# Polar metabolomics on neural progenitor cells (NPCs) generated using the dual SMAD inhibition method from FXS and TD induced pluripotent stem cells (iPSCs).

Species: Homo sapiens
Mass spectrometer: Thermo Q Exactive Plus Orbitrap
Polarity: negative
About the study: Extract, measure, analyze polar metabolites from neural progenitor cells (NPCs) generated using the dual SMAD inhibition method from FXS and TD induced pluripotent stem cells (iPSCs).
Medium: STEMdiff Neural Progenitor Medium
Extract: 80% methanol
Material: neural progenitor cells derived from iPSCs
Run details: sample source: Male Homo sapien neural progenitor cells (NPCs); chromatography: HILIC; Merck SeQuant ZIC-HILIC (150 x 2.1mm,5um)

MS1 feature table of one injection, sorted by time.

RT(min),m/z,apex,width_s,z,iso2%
14.13,246.100,3.1e5,12,-,-
14.13,267.100,3.0e5,22,-,-
14.13,187.073,3.0e5,12,-,-
14.13,119.035,2.9e5,12,-,-
14.13,215.057,2.9e5,10,-,-
14.13,174.041,2.7e5,12,-,-
14.13,164.065,2.7e5,32,-,-
14.13,269.116,2.7e5,22,-,-
14.13,172.070,2.6e5,30,-,-
14.13,164.057,2.6e5,12,-,-
14.13,144.019,2.6e5,10,-,-
14.13,182.046,2.6e5,39,-,-
14.13,163.050,2.5e5,10,-,-
14.13,139.061,2.5e5,30,-,-
14.13,197.057,2.4e5,10,-,-
14.13,221.068,2.4e5,7,-,-
14.13,257.116,2.3e5,30,-,-
14.13,176.065,2.3e5,29,-,-
14.13,258.100,2.3e5,29,-,-
14.13,234.100,2.2e5,30,-,-
14.13,195.052,2.0e5,13,-,-
14.13,231.100,2.0e5,29,-,-
14.13,257.080,2.0e5,36,-,-
14.13,285.111,2.0e5,30,-,-
14.13,119.043,1.9e5,37,-,-
14.13,186.067,1.9e5,12,-,-
14.13,204.077,1.8e5,9,-,-
14.13,125.071,1.8e5,16,-,-
14.13,238.074,1.7e5,12,-,-
14.13,188.082,1.7e5,30,-,-
14.13,188.065,1.7e5,13,-,-
14.13,251.105,1.7e5,50,-,-
14.13,143.045,1.7e5,12,-,-
14.13,152.082,1.7e5,30,-,-
14.13,238.085,1.7e5,30,-,-
14.13,273.111,1.6e5,39,-,-
14.13,240.100,1.6e5,14,-,-
14.13,131.060,1.6e5,7,-,-
14.13,174.030,1.6e5,10,-,-
14.13,163.069,1.6e5,29,-,-
14.13,222.078,1.6e5,30,-,-
14.13,189.089,1.6e5,14,-,-
14.13,192.052,1.6e5,10,-,-
14.13,165.030,1.6e5,27,-,-
14.13,235.084,1.5e5,30,-,-
14.13,198.041,1.5e5,10,-,-
14.13,214.109,1.5e5,10,-,-
14.13,163.025,1.4e5,6,-,-
14.13,260.079,1.4e5,32,-,-
14.13,226.085,1.4e5,16,-,-
14.13,247.084,1.4e5,13,-,-
14.13,262.095,1.4e5,29,-,-
14.13,195.067,1.3e5,7,-,-
14.13,249.090,1.3e5,30,-,-
14.13,252.090,1.3e5,23,-,-
14.13,296.127,1.3e5,37,-,-
14.13,215.105,1.3e5,10,-,-
14.16,166.061,1.2e6,30,-,-
14.16,139.050,1.0e6,32,-,-
14.16,140.045,9.9e5,30,-,-
14.16,114.018,9.8e5,30,-,-
14.16,117.020,8.4e5,10,-,-
14.16,113.034,8.2e5,59,-,-
14.16,78.958,7.9e5,36,-,-
14.16,151.061,5.9e5,30,-,-
14.16,178.072,3.0e5,10,-,-
14.16,206.068,2.7e5,12,-,-
14.16,146.046,2.4e5,10,-,-
14.16,209.067,2.3e5,32,-,-
14.16,158.054,2.0e5,16,-,-
14.16,186.041,2.0e5,10,-,-
14.16,106.036,2.0e5,16,-,-
14.16,175.025,1.8e5,9,-,-
14.16,190.081,1.8e5,17,-,-
14.16,96.019,1.6e5,13,-,-
14.16,124.059,1.6e5,14,-,-
14.16,153.041,1.6e5,12,-,-
14.16,233.068,1.5e5,49,-,-
14.16,126.055,1.5e5,6,-,-
14.16,93.019,1.4e5,17,-,-
14.16,187.098,1.4e5,13,-,-
14.16,73.016,1.4e5,10,-,-
14.16,169.061,1.4e5,22,-,-
14.18,126.066,1.7e5,7,-,-
14.18,179.093,1.4e5,16,-,-
14.21,147.030,6.5e5,32,-,-
14.21,158.035,5.8e5,10,-,-
14.21,118.003,5.0e5,9,-,-
14.21,190.061,4.2e5,32,-,-
14.21,194.056,2.9e5,59,-,-
14.21,112.003,2.8e5,30,-,-
14.21,132.039,2.6e5,12,-,-
14.21,121.003,2.6e5,10,-,-
14.21,168.077,2.5e5,30,-,-
14.21,167.045,2.2e5,30,-,-
14.21,204.052,2.1e5,32,-,-
14.21,201.041,1.9e5,9,-,-
14.21,256.084,1.9e5,36,-,-
14.21,145.040,1.8e5,7,-,-
14.21,93.027,1.8e5,32,-,-
14.21,192.088,1.8e5,10,-,-
14.21,162.041,1.7e5,30,-,-
14.21,151.025,1.6e5,9,-,-
14.21,203.076,1.6e5,9,-,-
14.21,132.030,1.5e5,7,-,-
14.21,148.014,1.5e5,12,-,-
14.21,87.019,1.4e5,19,-,-
14.23,274.095,1.3e5,32,-,-
14.30,208.934,2.4e5,203,-,-
14.30,90.026,1.4e5,35,-,-
14.35,154.025,1.5e5,6,-,-
14.35,194.939,1.4e5,69,-,-
14.35,87.019,1.3e5,7,-,-
14.42,78.958,7.2e5,22,-,-
14.42,117.020,6.0e5,9,-,-
14.42,133.013,2.8e5,10,-,-
14.42,186.041,1.4e5,7,-,-
14.42,204.052,1.3e5,9,-,-
14.42,206.057,1.3e5,6,-,-
14.42,171.030,1.3e5,6,-,-
14.42,174.030,1.3e5,10,-,-
14.47,117.019,4.5e5,4,-,-
14.47,122.032,1.4e5,16,-,-
14.49,136.961,1.4e5,33,-,-
14.59,117.019,2.9e5,10,-,-
14.62,325.185,5.8e5,3,1,5
14.62,265.148,4.1e5,5,1,-
14.62,311.169,3.8e5,6,1,-
14.62,297.154,1.9e5,4,-,-
14.74,107.037,2.1e5,6,-,-
14.76,117.020,3.6e5,9,-,-
14.83,76.987,2.5e5,13,-,-
14.83,148.062,2.1e5,16,-,-
14.83,85.003,1.3e5,30,-,-
14.86,158.054,1.3e5,12,-,-
14.88,117.020,4.8e5,4,-,-
14.88,182.046,1.4e5,25,-,-
14.88,132.039,1.3e5,23,-,-
14.90,220.084,2.0e5,8,-,-
14.90,93.044,1.7e5,19,-,-
14.90,167.045,1.4e5,17,-,-
14.90,123.066,1.3e5,17,-,-
15.02,117.020,4.6e5,10,-,-
15.05,109.003,2.0e5,14,-,-
15.05,146.046,1.9e5,7,-,-
15.05,154.025,1.3e5,29,-,-
15.07,94.003,7.9e5,9,-,-
15.07,246.100,2.5e5,7,-,-
15.07,220.084,2.2e5,7,-,-
15.07,207.052,1.7e5,13,-,-
15.07,204.052,1.6e5,10,-,-
15.07,108.027,1.6e5,4,-,-
15.07,192.088,1.5e5,6,-,-
15.07,137.071,1.4e5,22,-,-
15.07,112.003,1.4e5,14,-,-
15.07,158.054,1.4e5,16,-,-
15.07,165.030,1.3e5,10,-,-
15.07,126.055,1.3e5,97,-,-
15.07,71.012,1.3e5,106,-,-
15.07,201.041,1.3e5,12,-,-
15.07,192.041,1.3e5,9,-,-
15.17,122.032,1.3e5,75,-,-
15.31,117.020,4.8e5,7,-,-
15.31,158.054,1.7e5,23,-,-
15.31,176.065,1.6e5,39,-,-
15.31,217.084,1.5e5,6,-,-
15.31,188.082,1.4e5,9,-,-
15.31,158.126,1.3e5,49,-,-
15.34,87.019,1.3e5,48,-,-
15.39,76.987,4.5e5,12,-,-
15.39,220.084,2.5e5,3,-,-
15.41,154.086,1.3e5,62,-,-
15.43,169.051,3.0e5,32,-,-
15.43,144.019,2.2e5,39,-,-
15.46,94.003,9.0e5,17,-,-
15.46,117.020,6.0e5,10,-,-
15.46,118.003,3.4e5,20,-,-
15.46,72.992,3.0e5,17,-,-
15.46,121.003,1.7e5,25,-,-
15.46,146.046,1.7e5,16,-,-
15.46,100.998,1.6e5,6,-,-
15.46,186.041,1.6e5,43,-,-
15.46,96.019,1.5e5,19,-,-
15.46,206.057,1.4e5,7,-,-
15.46,123.066,1.3e5,27,-,-
15.46,92.013,1.3e5,27,-,-
15.48,104.024,3.3e5,17,-,-
15.48,109.003,2.7e5,17,-,-
15.48,85.003,1.7e5,13,-,-
15.48,204.052,1.6e5,26,-,-
15.48,192.041,1.5e5,16,-,-
15.48,108.032,1.3e5,33,-,-
15.48,143.045,1.3e5,6,-,-
15.51,160.070,1.6e5,25,-,-
15.51,139.061,1.5e5,74,-,-
15.51,154.025,1.4e5,25,-,-
15.58,406.903,3.1e5,121,-,-
15.63,117.020,3.8e5,6,-,-
15.63,154.959,1.5e5,74,-,-
15.75,103.039,1.4e5,108,-,-
15.75,146.024,1.3e5,12,-,-
15.77,117.020,5.4e5,9,-,-
15.80,166.025,1.4e5,10,-,-
15.80,153.041,1.4e5,7,-,-
15.84,117.019,5.7e5,4,-,-
15.96,187.073,1.7e5,45,-,-
15.99,94.003,1.1e6,7,-,-
15.99,117.020,9.7e5,6,-,-
15.99,205.073,7.7e5,7,-,-
15.99,160.062,6.7e5,7,-,-
15.99,137.046,6.7e5,7,-,-
15.99,177.041,5.8e5,7,-,-
15.99,146.054,5.3e5,6,-,-
15.99,226.073,4.4e5,4,-,-
15.99,84.019,3.9e5,9,-,-
15.99,143.035,3.9e5,6,-,-
15.99,243.100,3.8e5,4,-,-
15.99,118.004,3.7e5,7,-,-
15.99,255.100,3.6e5,6,-,-
15.99,76.003,3.6e5,7,-,-
15.99,155.035,3.4e5,6,-,-
15.99,220.084,3.4e5,4,-,-
15.99,230.068,3.4e5,6,-,-
15.99,237.089,3.3e5,6,-,-
15.99,244.084,3.2e5,6,-,-
15.99,240.089,3.2e5,6,-,-
15.99,148.062,3.2e5,7,-,-
15.99,253.085,3.2e5,4,-,-
15.99,119.035,2.8e5,6,-,-
15.99,242.105,2.8e5,4,-,-
15.99,146.046,2.7e5,6,-,-
15.99,271.095,2.7e5,3,-,-
15.99,258.100,2.6e5,3,-,-
15.99,186.067,2.6e5,6,-,-
15.99,182.046,2.6e5,7,-,-
15.99,170.046,2.6e5,9,-,-
15.99,132.039,2.6e5,6,-,-
15.99,239.105,2.5e5,5,-,-
15.99,221.068,2.4e5,6,-,-
15.99,217.084,2.3e5,7,-,-
15.99,188.046,2.3e5,7,-,-
15.99,207.052,2.3e5,6,-,-
15.99,234.100,2.3e5,3,-,-
15.99,201.089,2.3e5,9,-,-
15.99,227.069,2.3e5,4,-,-
15.99,256.084,2.2e5,3,-,-
15.99,231.089,2.1e5,4,-,-
15.99,85.039,2.1e5,9,-,-
15.99,216.052,2.0e5,20,-,-
15.99,257.080,2.0e5,3,-,-
15.99,174.030,2.0e5,7,-,-
15.99,192.041,2.0e5,6,-,-
15.99,257.116,1.9e5,4,-,-
15.99,186.041,1.9e5,6,-,-
15.99,171.030,1.8e5,6,-,-
15.99,192.088,1.8e5,9,-,-
15.99,215.068,1.8e5,7,-,-
15.99,233.068,1.7e5,3,-,-
15.99,85.003,1.7e5,17,-,-
15.99,254.105,1.7e5,4,-,-
15.99,137.071,1.7e5,12,-,-
15.99,131.043,1.7e5,6,-,-
15.99,149.071,1.6e5,6,-,-
15.99,190.081,1.6e5,9,-,-
15.99,169.061,1.6e5,9,-,-
15.99,239.069,1.6e5,3,-,-
15.99,106.036,1.6e5,6,-,-
15.99,96.019,1.6e5,7,-,-
15.99,219.052,1.6e5,13,-,-
15.99,188.082,1.5e5,17,-,-
15.99,119.043,1.5e5,26,-,-
15.99,206.057,1.5e5,9,-,-
15.99,175.025,1.5e5,7,-,-
15.99,223.083,1.5e5,7,-,-
15.99,121.059,1.5e5,14,-,-
15.99,176.065,1.4e5,22,-,-
15.99,187.081,1.4e5,7,-,-
15.99,226.110,1.4e5,4,-,-
15.99,202.062,1.4e5,6,-,-
15.99,260.116,1.4e5,4,-,-
15.99,93.027,1.4e5,17,-,-
15.99,182.963,1.4e5,23,-,-
15.99,87.019,1.3e5,52,-,-
15.99,166.025,1.3e5,6,-,-
15.99,197.083,1.3e5,66,-,-
15.99,204.077,1.3e5,7,-,-
15.99,106.044,1.3e5,6,-,-
15.99,179.093,1.3e5,7,-,-
15.99,269.080,1.3e5,4,-,-
15.99,108.032,1.3e5,6,-,-
15.99,247.084,1.3e5,4,-,-
15.99,226.085,1.3e5,4,-,-
15.99,281.116,1.3e5,7,-,-
16.11,117.019,3.3e5,7,-,-
16.20,117.020,4.7e5,9,-,-
16.20,188.046,1.4e5,13,-,-
16.20,132.039,1.4e5,17,-,-
16.23,204.052,1.5e5,22,-,-
16.37,117.019,2.9e5,4,-,-
